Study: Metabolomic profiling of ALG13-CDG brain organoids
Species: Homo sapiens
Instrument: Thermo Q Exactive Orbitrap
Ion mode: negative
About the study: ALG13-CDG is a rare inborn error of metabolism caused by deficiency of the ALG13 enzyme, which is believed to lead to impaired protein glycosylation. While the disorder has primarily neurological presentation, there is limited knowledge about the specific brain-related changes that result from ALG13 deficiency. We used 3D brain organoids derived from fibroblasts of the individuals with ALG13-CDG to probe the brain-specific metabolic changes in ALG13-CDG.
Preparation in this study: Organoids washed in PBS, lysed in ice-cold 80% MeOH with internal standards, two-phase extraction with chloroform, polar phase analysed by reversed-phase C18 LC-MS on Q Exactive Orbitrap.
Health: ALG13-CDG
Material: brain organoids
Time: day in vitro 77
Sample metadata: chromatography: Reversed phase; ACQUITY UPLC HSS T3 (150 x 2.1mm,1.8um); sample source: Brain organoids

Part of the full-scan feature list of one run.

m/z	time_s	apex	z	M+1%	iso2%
87.045	1348	2.1e7	-	-	-
115.921	1354	3.4e7	-	-	-
159.103	1358	2.2e7	-	-	-
141.017	1365	2.5e7	-	-	-
87.045	1365	2.4e7	-	-	-
141.092	1376	1.9e7	1	9	-
307.112	1380	2.4e7	1	16	4
196.134	1381	2.8e7	1	12	1
228.124	1381	2.2e7	1	11	-
212.129	1382	1.3e8	-	-	-
115.921	1383	2.6e7	-	-	-
212.129	1385	1.5e8	1	12	1
333.091	1388	2.4e7	1	18	4
353.048	1394	3.3e7	1	20	4
128.108	1395	2.3e7	-	-	-
226.145	1396	5.5e8	1	13	1
254.140	1396	2.4e7	1	14	-
115.921	1397	3.7e7	-	-	-
128.108	1397	3.2e7	1	8	-
87.045	1397	2.2e7	-	-	-
453.297	1397	2.1e7	1	24	4
115.921	1400	3.3e7	-	-	-
115.921	1403	3.3e7	-	-	-
115.921	1407	2.9e7	-	-	-
87.045	1408	2.1e7	-	-	-
141.017	1411	2.3e7	-	-	-
87.045	1411	2.1e7	-	-	-
211.134	1415	3.1e7	1	13	1
115.921	1418	3.2e7	-	-	-
115.921	1423	3.1e7	-	-	-
141.017	1424	2.4e7	-	-	-
266.176	1424	1.9e7	1	16	1
115.921	1426	2.5e7	-	-	-
288.181	1426	2.2e7	1	15	-
156.103	1427	1.9e7	1	8	-
300.254	1435	3.5e7	1	19	1
141.017	1435	2.4e7	-	-	-
141.017	1437	2.5e7	-	-	-
115.921	1438	2.9e7	-	-	-
87.045	1442	2.0e7	-	-	-
242.140	1443	1.8e8	1	13	1
141.017	1443	2.4e7	-	-	-
115.921	1447	3.1e7	-	-	-
141.017	1447	2.4e7	-	-	-
284.259	1447	4.7e7	1	19	2
141.092	1447	2.1e7	1	9	-
212.075	1448	2.0e7	-	-	-
141.092	1450	2.2e7	-	-	-
115.921	1452	3.0e7	-	-	-
141.017	1453	2.4e7	-	-	-
212.075	1453	2.1e7	-	-	-
87.045	1453	2.1e7	-	-	-
73.030	1455	3.0e7	-	-	-
130.944	1455	1.9e7	-	-	-
73.029	1457	6.4e7	1	4	-
226.145	1458	1.1e9	-	-	-
73.030	1459	1.0e8	-	-	-
453.297	1460	3.0e8	1	25	4
475.279	1460	4.2e7	1	25	4
73.030	1461	1.1e8	1	4	1
226.145	1461	1.4e9	1	13	-
170.119	1461	6.6e7	1	10	-
115.921	1461	3.8e7	-	-	-
130.944	1461	2.0e7	-	-	-
437.302	1466	4.6e7	1	25	3
115.921	1469	3.5e7	-	-	-
130.944	1471	1.9e7	-	-	-
210.150	1472	5.4e8	1	13	-
115.921	1474	3.5e7	-	-	-
284.259	1477	1.9e7	-	-	-
115.921	1477	3.8e7	-	-	-
87.045	1478	2.1e7	-	-	-
130.944	1478	1.9e7	-	-	-
156.103	1479	3.5e7	-	-	-
115.921	1479	3.2e7	-	-	-
212.075	1479	2.2e7	-	-	-
141.017	1481	2.1e7	-	-	-
156.103	1483	5.8e7	-	-	-
156.103	1484	6.1e7	-	-	-
115.921	1487	3.7e7	-	-	-
87.045	1489	2.1e7	-	-	-
156.103	1492	7.4e7	1	8	-
311.197	1493	1.9e7	1	16	-
298.202	1495	2.9e7	1	17	1
141.017	1495	2.1e7	-	-	-
87.045	1497	2.0e7	-	-	-
156.103	1497	5.2e7	-	-	-
141.017	1499	2.2e7	-	-	-
87.045	1499	2.1e7	-	-	-
130.944	1502	1.9e7	-	-	-
115.921	1503	3.6e7	-	-	-
115.921	1504	4.0e7	-	-	-
280.191	1505	4.4e7	1	17	1
141.092	1507	7.3e7	1	9	-
141.092	1508	7.6e7	1	9	-
87.045	1512	2.0e7	-	-	-
141.017	1513	2.1e7	-	-	-
87.045	1514	2.1e7	-	-	-
115.921	1516	3.9e7	-	-	-
87.045	1516	1.9e7	-	-	-
141.017	1518	2.4e7	-	-	-
87.045	1520	2.1e7	-	-	-
141.017	1523	2.3e7	-	-	-
87.045	1523	2.8e7	-	-	-
87.045	1525	3.6e7	-	-	-
240.161	1526	1.3e8	1	14	1
141.092	1530	2.1e7	-	-	-
115.921	1534	2.7e7	-	-	-
342.228	1534	2.0e7	1	19	2
115.921	1537	2.9e7	-	-	-
141.017	1539	2.3e7	1	5	-
115.921	1540	3.0e7	-	-	-
115.921	1543	2.9e7	-	-	-
141.017	1544	2.4e7	-	-	-
115.921	1546	3.1e7	-	-	-
282.207	1548	2.8e7	1	17	1
115.921	1551	3.4e7	-	-	-
115.921	1556	3.3e7	-	-	-
115.921	1559	3.4e7	-	-	-
385.270	1566	3.5e7	1	20	2
224.166	1566	8.4e7	1	14	1
115.921	1567	3.6e7	-	-	-
141.017	1569	2.3e7	-	-	-
115.921	1570	3.6e7	-	-	-
115.921	1571	3.2e7	-	-	-
87.045	1576	2.0e7	-	-	-
198.186	1577	3.7e7	1	13	1
115.921	1578	3.4e7	-	-	-
293.176	1580	4.4e7	1	18	1
115.921	1584	3.6e7	-	-	-
87.045	1584	2.1e7	-	-	-
141.017	1585	2.2e7	-	-	-
343.259	1586	2.2e7	1	19	2
399.323	1591	2.2e7	1	23	3
115.921	1594	3.1e7	-	-	-
280.192	1597	4.5e7	1	17	-
353.244	1597	2.3e7	1	20	2
348.265	1599	4.4e7	1	21	2
115.921	1602	2.9e7	-	-	-
141.017	1603	2.3e7	-	-	-
115.921	1604	3.9e7	-	-	-
212.075	1604	3.1e7	-	-	-
341.244	1607	2.6e7	1	19	1
141.017	1611	2.1e7	-	-	-
115.921	1612	3.6e7	-	-	-
130.944	1613	2.0e7	-	-	-
265.228	1613	5.8e7	1	17	-
87.045	1614	2.0e7	-	-	-
115.921	1617	3.2e7	-	-	-
268.192	1619	1.9e7	1	16	-
87.045	1620	2.3e7	-	-	-
367.260	1620	2.5e8	1	22	2
212.075	1623	3.2e7	-	-	-
115.921	1623	3.1e7	-	-	-
87.045	1623	2.3e7	-	-	-
157.124	1625	4.0e7	1	10	-
115.921	1628	3.4e7	-	-	-
326.306	1632	1.0e8	1	21	2
280.192	1633	2.1e7	1	17	1
115.921	1634	3.5e7	-	-	-
399.323	1638	3.8e7	1	23	3
87.045	1640	2.0e7	-	-	-
212.075	1642	2.9e7	-	-	-
342.228	1642	2.8e7	1	19	2
115.921	1642	3.7e7	-	-	-
130.944	1642	1.8e7	1	1	-
230.176	1644	3.1e7	1	13	1
130.944	1648	1.9e7	-	-	-
115.921	1658	3.2e7	-	-	-
115.921	1661	3.3e7	-	-	-
326.306	1663	4.3e7	1	21	2
282.207	1665	9.7e7	1	17	1
87.045	1665	2.2e7	-	-	-
212.075	1665	3.1e7	-	-	-
312.218	1666	1.8e7	1	18	-
115.921	1667	3.1e7	-	-	-
130.944	1673	1.9e7	-	-	-
115.921	1675	3.5e7	-	-	-
115.921	1682	3.1e7	-	-	-
87.045	1682	2.0e7	-	-	-
87.045	1691	1.9e7	-	-	-
282.207	1691	1.7e8	1	17	1
342.228	1692	7.8e7	1	19	1
142.124	1692	2.4e7	1	9	-
284.223	1696	2.3e7	1	17	1
212.075	1697	3.6e7	-	-	-
115.921	1702	3.0e7	-	-	-
87.045	1704	2.1e7	-	-	-
115.921	1706	3.1e7	-	-	-
115.921	1710	3.0e7	-	-	-
87.045	1710	1.9e7	-	-	-
87.045	1712	2.0e7	-	-	-
326.233	1713	1.5e8	1	20	2
115.921	1715	3.2e7	-	-	-
265.148	1717	1.1e9	-	-	-
267.143	1717	4.8e7	-	-	-
212.075	1719	3.5e7	-	-	-
265.148	1720	1.8e9	1	13	5
326.233	1720	7.6e7	-	-	-
87.045	1720	2.0e7	-	-	-
